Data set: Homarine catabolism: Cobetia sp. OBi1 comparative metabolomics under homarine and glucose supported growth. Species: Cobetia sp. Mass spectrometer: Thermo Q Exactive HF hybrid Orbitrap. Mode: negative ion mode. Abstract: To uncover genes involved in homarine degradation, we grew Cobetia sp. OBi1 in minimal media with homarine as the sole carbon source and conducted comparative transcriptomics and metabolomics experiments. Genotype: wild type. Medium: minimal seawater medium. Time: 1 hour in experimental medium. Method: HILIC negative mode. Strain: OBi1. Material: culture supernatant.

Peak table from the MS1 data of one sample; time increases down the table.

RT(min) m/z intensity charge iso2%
15.19 107.024 4.5e5 - -
15.19 157.051 4.5e5 - -
15.19 150.067 4.4e5 - -
15.19 133.051 4.2e5 - -
15.19 95.024 4.1e5 - -
15.19 159.067 4.0e5 - -
15.19 175.062 4.0e5 - -
15.19 110.035 3.9e5 - -
15.19 147.067 3.9e5 - -
15.19 124.051 3.7e5 - -
15.19 186.078 3.3e5 - -
15.19 90.009 3.2e5 - -
15.19 108.019 3.1e5 - -
15.19 149.046 2.9e5 - -
15.19 138.066 2.9e5 - -
15.19 177.078 2.8e5 - -
15.19 189.078 2.7e5 - -
15.19 121.040 2.6e5 - -
15.19 93.008 2.2e5 - -
15.19 125.035 2.2e5 - -
15.19 173.046 2.1e5 - -
15.19 67.029 2.1e5 - -
15.19 187.062 2.0e5 - -
15.19 137.035 2.0e5 - -
15.19 173.083 2.0e5 - -
15.19 160.051 2.0e5 - -
15.19 144.056 1.9e5 - -
15.19 146.035 1.9e5 - -
15.19 172.062 1.8e5 - -
15.19 116.024 1.8e5 - -
15.19 161.046 1.7e5 - -
15.19 216.089 1.7e5 - -
15.19 146.072 1.7e5 - -
15.19 166.062 1.7e5 - -
15.19 96.056 1.7e5 - -
15.19 200.094 1.6e5 - -
15.19 140.046 1.6e5 - -
15.19 134.071 1.6e5 - -
15.19 133.040 1.6e5 - -
15.19 190.073 1.5e5 - -
15.19 184.062 1.5e5 - -
15.19 210.078 1.5e5 - -
15.19 160.062 1.4e5 - -
15.19 185.083 1.3e5 - -
15.19 165.078 1.3e5 - -
15.19 191.094 1.3e5 - -
15.19 104.024 1.2e5 - -
15.19 203.093 1.2e5 - -
15.19 139.050 1.2e5 - -
15.19 164.082 1.2e5 - -
15.19 204.089 1.2e5 - -
15.19 174.067 1.1e5 - -
15.19 127.050 1.1e5 - -
15.19 123.019 1.1e5 - -
15.19 150.030 1.1e5 - -
15.19 161.083 1.1e5 - -
15.19 183.067 1.0e5 - -
15.19 228.089 1.0e5 - -
15.19 72.992 1.0e5 - -
15.19 193.073 9.7e4 - -
15.19 243.100 9.7e4 - -
15.19 137.046 9.7e4 - -
15.19 142.040 9.5e4 - -
15.19 191.057 9.4e4 - -
15.19 151.062 8.8e4 - -
15.19 158.046 8.6e4 - -
15.19 112.039 8.6e4 - -
15.19 79.029 7.2e4 - -
15.19 154.061 6.6e4 - -
15.19 284.269 6.5e4 - -
15.21 121.051 5.1e5 - -
15.21 97.040 3.7e5 - -
15.21 111.055 3.1e5 - -
15.21 99.019 3.1e5 - -
15.21 98.024 3.1e5 - -
15.21 162.067 2.9e5 - -
15.21 65.997 2.8e5 - -
15.21 76.003 2.3e5 - -
15.21 114.019 2.1e5 - -
15.21 113.035 2.0e5 - -
15.21 76.987 1.8e5 - -
15.21 111.019 1.8e5 - -
15.21 84.019 1.7e5 - -
15.21 152.046 1.5e5 - -
15.21 96.008 1.4e5 - -
15.21 120.019 1.2e5 - -
15.21 179.057 1.1e5 - -
15.21 128.034 1.0e5 - -
15.21 98.035 1.0e5 - -
15.21 135.030 9.2e4 - -
15.21 126.030 7.1e4 - -
15.21 151.051 6.7e4 - -
15.22 69.008 2.2e5 - -
15.22 94.029 1.9e5 - -
15.22 135.056 1.4e5 - -
15.22 227.131 8.6e4 - -
15.22 230.105 7.5e4 - -
15.22 85.040 6.8e4 - -
15.27 162.959 8.9e4 - -
15.27 75.993 8.3e4 - -
